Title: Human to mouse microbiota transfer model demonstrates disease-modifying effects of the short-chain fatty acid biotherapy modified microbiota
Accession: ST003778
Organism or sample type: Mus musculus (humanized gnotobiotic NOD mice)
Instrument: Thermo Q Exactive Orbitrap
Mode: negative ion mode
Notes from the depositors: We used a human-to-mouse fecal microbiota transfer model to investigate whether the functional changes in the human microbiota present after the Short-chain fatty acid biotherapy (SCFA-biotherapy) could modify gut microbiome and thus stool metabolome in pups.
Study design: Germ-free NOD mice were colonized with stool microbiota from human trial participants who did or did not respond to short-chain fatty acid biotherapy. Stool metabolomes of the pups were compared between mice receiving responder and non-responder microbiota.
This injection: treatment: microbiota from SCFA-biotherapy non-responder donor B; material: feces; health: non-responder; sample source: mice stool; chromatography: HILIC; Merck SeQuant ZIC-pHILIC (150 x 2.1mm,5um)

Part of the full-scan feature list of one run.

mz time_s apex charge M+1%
106.0409 40 1.2e6 1 5
106.0409 67 1.2e6 1 5
106.0409 85 8.6e5 - -
106.0409 105 1.1e6 1 6
487.3050 176 9.4e5 1 29
106.0409 179 3.1e6 - -
107.0361 179 5.1e5 - -
109.0405 179 4.8e5 - -
145.0518 179 3.9e5 - -
1019.5053 182 4.1e5 1 65
865.5006 183 1.9e6 1 56
442.3367 183 3.5e5 - -
923.5045 184 1.3e6 - -
553.4658 184 4.1e5 - -
666.0585 184 3.2e5 - -
509.2494 185 1.9e6 2 67
653.4561 185 1.0e6 - -
468.3042 185 5.0e5 - -
925.5130 185 4.1e5 - -
817.5008 185 3.9e5 - -
687.5553 185 3.5e5 - -
738.5066 186 2.0e6 - -
740.5195 186 8.3e5 - -
277.7188 186 6.4e5 - -
728.4933 186 3.8e5 - -
591.4616 187 2.7e6 1 49
653.5097 187 2.0e6 - -
552.4633 187 1.2e6 - -
576.4705 187 1.2e6 - -
278.7267 187 1.0e6 - -
715.5101 187 7.1e5 - -
474.2552 187 5.1e5 2 71
326.2250 187 1.6e6 - -
549.4513 187 1.1e6 - -
625.4785 187 1.1e6 1 47
566.4796 187 1.1e6 - -
577.4812 187 9.4e5 - -
511.3434 187 8.1e5 - -
654.4600 187 6.8e5 - -
496.3532 187 6.5e5 - -
558.4589 187 6.3e5 - -
551.4667 187 5.1e5 - -
276.2090 187 4.4e5 - -
556.4439 187 4.3e5 - -
639.4952 188 3.2e6 - -
489.2752 188 1.2e6 - -
590.4496 188 8.3e5 - -
587.4302 188 7.3e5 - -
924.5056 188 7.2e5 - -
462.7566 188 5.3e5 - -
453.8600 188 5.0e5 - -
727.4933 188 4.6e5 - -
505.3344 188 4.2e5 - -
565.3504 188 4.0e5 - -
739.5055 189 1.3e6 - -
287.2296 189 1.1e6 - -
448.2408 190 1.3e6 2 36
551.3348 190 1.1e6 - -
565.4463 190 7.1e5 - -
106.0409 191 1.9e6 - -
495.3483 191 1.8e6 - -
295.7291 191 9.5e5 - -
463.2879 192 2.2e6 - -
446.3342 192 2.0e6 - -
476.2913 192 2.0e6 - -
594.4801 192 1.6e6 - -
435.2321 192 1.3e6 - -
575.4666 193 2.7e6 - -
365.3420 193 2.3e6 - -
523.3058 193 2.1e6 - -
482.3018 193 1.9e6 - -
568.4646 193 1.6e6 - -
281.1907 194 2.8e6 - -
308.2674 195 2.8e6 - -
567.4614 196 3.0e6 - -
339.3262 196 2.0e6 - -
431.3151 196 2.0e6 - -
483.3138 197 3.2e6 - -
507.2756 198 2.2e6 - -
551.3023 203 3.2e6 - -
637.5372 221 3.2e6 - -
316.2574 223 2.9e6 - -
536.4766 224 3.2e6 - -
408.1483 224 3.1e6 - -
187.0973 225 1.9e6 - -
311.1866 226 2.6e6 - -
306.2116 226 1.9e6 - -
507.2738 231 2.0e6 - -
475.2887 231 2.0e6 - -
553.3196 232 2.3e6 - -
261.1781 233 3.1e6 - -
305.1755 233 3.0e6 - -
325.2017 233 2.6e6 - -
549.2886 233 2.4e6 - -
564.5054 233 2.4e6 - -
580.3257 234 2.6e6 - -
239.2016 235 3.1e6 - -
275.2017 236 3.2e6 - -
281.2899 236 3.0e6 - -
195.0858 238 2.3e6 - -
285.2701 239 2.0e6 - -
283.1908 240 3.2e6 - -
155.6092 240 2.0e6 - -
556.3239 241 2.8e6 - -
379.1782 241 2.1e6 - -
475.2888 241 1.9e6 - -
255.1603 242 3.0e6 - -
494.3370 242 2.8e6 - -
316.6358 242 2.5e6 - -
536.4753 243 2.0e6 - -
407.2075 243 1.8e6 - -
330.2357 244 3.1e6 - -
433.3320 245 2.7e6 - -
337.3110 246 2.4e6 - -
143.1075 247 2.7e6 - -
325.2383 247 2.5e6 - -
323.0772 248 1.8e6 - -
422.2648 248 1.7e6 - -
532.3016 249 2.8e6 - -
144.9645 249 2.4e6 - -
459.2765 251 3.2e6 - -
509.2878 251 2.8e6 - -
637.5366 251 2.7e6 - -
251.2016 251 1.9e6 - -
410.1637 252 2.9e6 - -
275.2019 252 2.7e6 - -
436.2828 253 3.0e6 - -
310.2833 254 3.1e6 - -
279.1651 254 2.2e6 - -
187.5900 254 1.5e6 - -
459.7775 254 1.8e6 - -
199.1337 255 2.4e6 - -
407.1742 255 2.2e6 - -
340.1870 256 2.5e6 - -
494.3389 256 1.7e6 - -
313.1079 257 2.2e6 - -
325.2378 257 1.8e6 - -
481.2981 258 2.6e6 - -
580.3265 258 2.5e6 - -
460.2831 258 2.0e6 - -
375.2922 259 1.9e6 - -
387.2372 259 1.9e6 - -
456.2600 259 1.9e6 - -
478.2927 259 1.5e6 - -
571.2871 260 2.8e6 - -
327.2531 260 2.1e6 - -
272.2313 260 1.4e6 - -
445.1994 261 2.7e6 - -
214.1083 261 1.6e6 - -
340.1589 262 3.2e6 - -
425.2510 262 2.8e6 - -
275.1479 262 1.9e6 - -
225.1854 262 1.4e6 - -
219.1751 264 2.9e6 - -
440.2670 264 2.7e6 - -
272.0930 264 2.4e6 - -
324.6333 265 2.2e6 - -
491.3211 265 1.2e6 - -
282.1061 266 2.4e6 - -
324.2177 267 2.8e6 - -
456.2609 267 2.5e6 - -
275.2016 267 1.5e6 - -
375.2738 268 3.0e6 - -
532.3026 268 3.0e6 - -
500.3099 268 2.3e6 - -
449.3268 268 2.0e6 - -
450.2623 269 2.0e6 - -
267.1603 269 1.6e6 - -
504.3405 270 2.6e6 - -
197.1183 270 2.3e6 - -
301.1439 270 1.6e6 - -
237.1244 270 1.5e6 - -
571.2871 271 2.2e6 - -
374.1720 271 1.9e6 - -
340.1877 272 2.0e6 - -
294.1481 273 2.3e6 - -
390.2025 273 2.5e6 - -
314.2089 273 2.0e6 - -
294.2155 273 1.9e6 - -
333.1463 273 1.6e6 - -
233.1016 273 1.5e6 - -
553.3217 273 1.2e6 - -
490.3609 274 1.8e6 - -
310.2836 274 1.7e6 - -
281.2901 274 1.4e6 - -
255.1602 275 2.0e6 - -
371.2440 275 2.0e6 - -
620.3010 275 1.9e6 - -
217.0717 275 1.8e6 - -
129.0555 276 3.2e6 - -
182.0457 276 3.2e6 - -
377.2908 276 2.2e6 - -
520.3332 276 2.1e6 - -
179.0912 276 1.9e6 - -
305.1755 276 1.8e6 - -
311.1619 276 1.5e6 - -
268.6426 276 1.0e6 - -
211.0977 277 3.2e6 - -
941.5094 277 3.0e6 1 43
324.6345 277 1.8e6 - -
589.3027 277 1.7e6 - -
241.1447 277 1.7e6 - -
313.1084 277 1.5e6 - -
256.0648 279 1.8e6 - -
255.1347 279 1.3e6 - -
326.1720 280 2.3e6 - -
297.1459 280 2.2e6 - -
601.2865 280 2.2e6 - -
293.1509 280 1.8e6 - -
450.2971 281 2.9e6 - -
228.6345 281 2.9e6 - -
357.1668 281 2.6e6 - -
325.2017 281 2.4e6 - -
142.0998 281 2.4e6 - -
770.1997 281 2.3e6 - -
245.6447 281 2.3e6 - -
365.1963 281 2.3e6 - -
417.2493 281 2.2e6 - -
323.1623 281 2.2e6 - -
434.2555 281 2.2e6 - -
353.1973 281 2.1e6 - -
489.2710 281 2.1e6 - -
264.1655 281 2.0e6 - -
222.1184 281 1.8e6 - -
163.1051 281 1.8e6 - -
429.2492 281 1.7e6 - -
475.2564 281 1.7e6 - -
339.1785 281 1.6e6 - -
464.2762 281 1.5e6 - -
419.1837 281 1.4e6 - -
277.1729 281 1.3e6 - -
269.1758 281 1.1e6 - -
398.1645 281 1.1e6 - -
377.1736 281 1.1e6 - -
447.3117 281 9.9e5 - -
253.1448 281 9.8e5 - -
200.5941 282 3.2e6 - -
423.2045 282 3.2e6 - -
128.0352 282 3.2e6 - -
276.1392 282 3.2e6 - -
215.6175 282 3.1e6 - -
448.2373 282 3.1e6 - -
301.2018 282 3.1e6 - -
389.2521 282 3.1e6 - -
264.1381 282 3.0e6 - -
347.2435 282 3.0e6 - -
400.1793 282 3.0e6 - -
241.1147 282 2.9e6 - -
309.1458 282 2.8e6 - -
471.2420 282 2.7e6 - -
412.2398 282 2.5e6 - -
183.1025 282 2.5e6 - -
317.1966 282 2.5e6 - -
233.6044 282 2.4e6 - -
232.6425 282 2.4e6 - -
285.2072 282 2.4e6 - -
323.6595 282 2.4e6 - -
369.2273 282 2.3e6 - -
415.1866 282 2.2e6 - -
522.2459 282 2.2e6 - -
469.2242 282 2.1e6 - -
154.0623 282 2.1e6 - -
355.2124 282 2.1e6 - -
654.2982 282 2.1e6 - -
223.6152 282 2.1e6 - -
540.2564 282 2.1e6 - -
441.1940 282 2.0e6 - -
303.2176 282 1.9e6 - -
213.1131 282 1.8e6 - -
360.2111 282 1.8e6 - -
236.6226 282 1.8e6 - -
120.0123 282 1.8e6 - -
327.1809 282 1.7e6 - -
381.1915 282 1.7e6 - -
445.2438 282 1.7e6 - -
282.1059 282 1.6e6 - -
225.1607 282 1.5e6 - -
222.6074 282 1.4e6 - -
207.0861 282 1.4e6 - -
203.1000 282 1.4e6 - -
213.6017 282 1.4e6 - -
416.1749 282 1.3e6 - -
271.1294 282 1.3e6 - -
361.1404 282 1.2e6 - -
486.2232 282 1.2e6 - -
194.5799 282 1.1e6 - -
95.9519 282 1.1e6 - -
443.2299 282 1.1e6 - -
394.2249 282 1.1e6 - -
583.2917 283 3.1e6 - -
264.6235 283 2.7e6 - -
341.1596 283 2.7e6 - -
639.3129 283 2.1e6 - -
403.2326 283 2.0e6 - -
468.2162 283 1.9e6 - -
515.3002 283 1.8e6 - -
185.1182 283 1.8e6 - -
169.0868 283 1.7e6 - -
457.1907 283 1.7e6 - -
197.0917 283 1.6e6 - -
319.1316 283 1.6e6 - -
177.1026 283 1.5e6 - -
227.0835 283 1.5e6 - -
227.1549 283 1.4e6 - -
331.1224 283 1.4e6 - -
340.2125 283 1.4e6 - -
348.1585 283 9.0e5 - -
357.1914 283 3.2e6 - -
455.7304 283 1.9e6 2 61
306.1238 283 1.7e6 - -
193.1157 283 1.6e6 - -
266.1271 283 1.6e6 - -
202.0757 283 1.2e6 - -
228.0912 283 8.6e5 - -
834.3772 284 9.9e5 - -
293.1758 284 8.6e5 - -
514.2838 285 1.0e6 - -
395.1651 285 7.1e5 - -
389.2717 286 1.1e6 - -
324.6343 288 9.5e5 - -
621.2653 289 1.1e6 - -
552.2690 290 2.1e6 - -
364.1877 290 1.9e6 - -
515.1226 290 1.5e6 - -
425.2893 290 1.3e6 - -
426.2214 290 9.2e5 - -
377.2908 290 8.7e5 - -
297.1708 291 3.0e6 - -
324.1578 291 2.8e6 - -
214.1085 291 2.8e6 - -
325.1408 291 2.8e6 - -
293.1331 291 2.6e6 - -
403.2023 291 2.6e6 - -
228.6342 291 2.0e6 - -
365.2333 291 1.6e6 - -
325.0936 291 1.6e6 - -
446.2172 291 1.4e6 - -
399.2017 291 1.3e6 - -
334.1777 291 1.3e6 - -
129.0920 291 1.2e6 - -
327.1567 291 1.2e6 - -
209.1183 291 1.2e6 - -
213.1133 291 1.1e6 - -
781.3515 291 1.1e6 - -
349.0933 291 1.0e6 - -
287.0564 291 9.6e5 - -
424.2085 291 9.0e5 - -
240.1234 291 8.9e5 - -
360.1568 291 8.5e5 - -
303.1816 291 8.1e5 - -
338.1724 291 8.0e5 - -
316.1673 291 7.8e5 - -
350.1245 291 7.2e5 - -
371.1833 291 7.0e5 - -
376.1039 291 6.5e5 - -
357.1910 292 3.1e6 - -
271.1545 292 3.1e6 - -
356.1831 292 2.8e6 - -
232.1139 292 2.7e6 - -
450.2241 292 2.7e6 - -
317.1969 292 2.6e6 - -
224.6086 292 2.6e6 - -
289.1660 292 2.4e6 - -
547.2781 292 2.3e6 - -
357.2136 292 2.2e6 - -
247.5987 292 2.1e6 - -
327.1019 292 2.0e6 - -
401.2169 292 2.0e6 - -
318.1508 292 1.9e6 - -
264.6237 292 1.8e6 - -
317.1143 292 1.8e6 - -
263.1407 292 1.8e6 - -
202.0757 292 1.8e6 - -
505.7448 292 1.7e6 - -
227.1038 292 1.7e6 - -
157.0870 292 1.6e6 - -
363.5726 292 1.6e6 - -
315.1577 292 1.5e6 - -
277.1216 292 1.5e6 - -
465.2355 292 1.5e6 - -
275.1868 292 1.5e6 - -
377.0875 292 1.5e6 - -
379.2120 292 1.4e6 - -
387.1537 292 1.4e6 - -
319.2127 292 1.3e6 - -
269.1145 292 1.3e6 - -
236.0903 292 1.3e6 - -
219.5878 292 1.3e6 - -
279.0874 292 1.2e6 - -
304.1181 292 1.2e6 - -
198.0805 292 1.2e6 - -
265.1446 292 1.2e6 - -
416.2661 292 1.1e6 - -
228.1324 292 1.1e6 - -
251.1216 292 1.1e6 - -
589.3078 292 1.1e6 - -
381.1906 292 1.1e6 - -
173.1183 292 1.0e6 - -
301.1649 292 9.5e5 - -
193.0705 292 9.4e5 - -
